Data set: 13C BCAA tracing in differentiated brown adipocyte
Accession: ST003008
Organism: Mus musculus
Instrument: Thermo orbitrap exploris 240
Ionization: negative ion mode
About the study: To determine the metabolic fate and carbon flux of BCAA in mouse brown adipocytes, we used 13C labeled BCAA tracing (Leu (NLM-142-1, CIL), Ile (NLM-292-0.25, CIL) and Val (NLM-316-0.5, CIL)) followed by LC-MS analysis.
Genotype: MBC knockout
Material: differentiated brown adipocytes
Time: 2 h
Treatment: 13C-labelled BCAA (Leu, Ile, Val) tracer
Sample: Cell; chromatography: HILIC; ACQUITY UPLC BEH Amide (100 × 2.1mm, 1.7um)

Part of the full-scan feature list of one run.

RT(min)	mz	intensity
7.70	96.9696	3.8e5
7.70	246.9681	3.0e5
7.70	338.9883	2.4e5
7.70	760.0684	2.1e5
7.70	834.1158	2.0e5
7.70	400.9709	1.8e5
7.70	326.0050	1.7e5
7.70	154.9751	1.7e5
7.70	326.9612	1.4e5
7.70	324.9456	1.3e5
7.70	782.0516	1.1e5
7.70	258.9861	1.1e5
7.70	353.0293	9.1e4
7.70	323.9893	8.9e4
7.70	212.9626	8.9e4
7.70	304.0441	8.7e4
7.70	326.9890	8.4e4
7.70	580.1027	6.7e4
7.70	619.0698	6.4e4
7.70	234.0021	6.2e4
7.71	540.0537	7.5e5
7.71	744.1054	5.8e5
7.71	226.9963	5.4e5
7.71	535.0373	4.3e5
7.71	337.0350	3.2e5
7.71	73.5677	2.6e5
7.71	424.0488	2.0e5
7.71	662.6038	1.7e5
7.71	684.0839	1.4e5
7.71	308.9784	1.2e5
7.71	232.9525	8.9e4
7.71	133.0163	8.9e4
7.71	856.0983	7.0e4
7.73	236.9880	6.4e5
7.73	377.0656	4.5e5
7.73	132.0303	4.2e5
7.73	235.9916	1.9e5
7.73	232.9252	1.1e5
7.73	305.0451	1.0e5
7.73	310.9941	1.0e5
